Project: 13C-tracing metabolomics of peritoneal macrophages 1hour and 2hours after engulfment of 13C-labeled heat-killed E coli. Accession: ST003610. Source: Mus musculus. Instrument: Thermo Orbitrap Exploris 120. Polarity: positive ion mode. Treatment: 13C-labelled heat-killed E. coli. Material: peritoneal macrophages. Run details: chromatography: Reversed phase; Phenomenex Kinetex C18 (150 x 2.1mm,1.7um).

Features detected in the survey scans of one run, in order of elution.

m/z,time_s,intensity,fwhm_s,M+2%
167.118,223,1.0e5,1,-
520.810,223,8.9e4,3,-
82.945,223,8.8e4,2,-
796.524,223,8.6e4,4,-
614.819,223,7.7e4,2,-
889.499,223,7.7e4,2,-
884.544,223,7.5e4,2,-
797.590,223,6.9e4,4,-
558.857,223,6.9e4,2,-
682.806,223,6.8e4,1,-
208.891,223,6.5e4,3,-
86.097,223,6.2e4,3,-
310.913,223,6.0e4,2,-
817.499,223,5.9e4,2,-
471.105,223,5.8e4,4,-
843.515,223,5.8e4,2,-
378.901,223,5.7e4,2,-
164.107,223,5.4e4,5,-
232.897,223,5.4e4,2,-
841.499,223,5.3e4,2,-
820.523,223,4.2e4,2,-
218.920,223,4.8e5,4,-
136.112,223,4.1e5,6,-
164.143,223,3.1e5,5,-
242.925,223,1.9e5,2,-
223.180,223,1.8e5,2,-
112.112,223,1.5e5,2,-
478.844,223,1.5e5,2,-
178.159,223,1.4e5,2,-
202.159,223,1.4e5,2,-
108.081,223,1.2e5,5,-
546.831,223,1.1e5,2,-
190.159,223,1.1e5,4,-
744.493,223,1.1e5,3,-
490.869,223,1.1e5,2,-
206.894,223,1.1e5,2,-
412.853,223,9.7e4,2,-
480.841,223,8.9e4,2,-
760.822,223,8.5e4,2,-
105.043,223,8.1e4,2,-
204.175,223,7.7e4,2,-
749.531,223,7.1e4,18,-
733.558,223,7.1e4,2,-
105.954,223,6.5e4,2,-
551.411,223,6.4e4,7,-
371.822,223,6.4e4,1,-
838.533,223,6.4e4,2,-
214.141,223,5.6e4,5,-
340.394,223,5.1e4,6,-
469.329,223,4.9e4,4,-
768.555,223,9.9e5,6,-
118.086,223,6.8e5,2,-
140.068,223,6.5e5,1,-
813.685,223,5.9e5,4,21
752.560,223,5.3e5,5,-
700.528,223,4.7e5,4,-
750.544,223,4.0e5,25,-
794.570,223,3.9e5,5,-
345.898,223,3.4e5,1,-
413.885,223,3.0e5,1,-
725.557,223,2.9e5,3,-
722.511,223,2.7e5,3,-
701.410,223,2.6e5,2,-
689.560,223,2.5e5,3,-
835.667,223,2.4e5,2,-
131.082,223,2.4e5,2,-
774.542,223,2.3e5,11,-
785.589,223,2.3e5,5,-
808.586,223,2.2e5,6,-
791.541,223,2.1e5,11,-
795.609,223,2.0e5,3,-
756.554,223,2.0e5,3,-
833.589,223,1.9e5,2,-
702.545,223,1.8e5,9,-
481.873,223,1.8e5,1,-
174.128,223,1.7e5,12,-
335.869,223,1.5e5,1,-
142.098,223,1.4e5,3,-
549.860,223,1.3e5,1,-
726.544,223,1.2e5,6,-
158.096,223,1.2e5,2,-
817.592,223,1.1e5,1,-
777.563,223,1.1e5,7,-
773.529,223,8.5e4,4,-
766.575,223,7.9e4,2,-
766.537,223,7.2e4,2,-
795.514,223,6.2e4,4,-
742.539,223,5.4e4,2,-
872.539,223,4.6e4,2,-
90.507,223,7.5e5,1,-
758.570,223,7.3e5,4,13
703.575,223,7.0e5,4,-
780.552,223,3.6e5,2,-
277.910,223,3.2e5,1,-
222.954,223,3.1e5,1,-
249.915,223,3.1e5,1,-
746.607,223,2.9e5,4,-
317.903,223,2.7e5,1,-
788.617,223,2.5e5,4,-
811.669,223,2.0e5,5,-
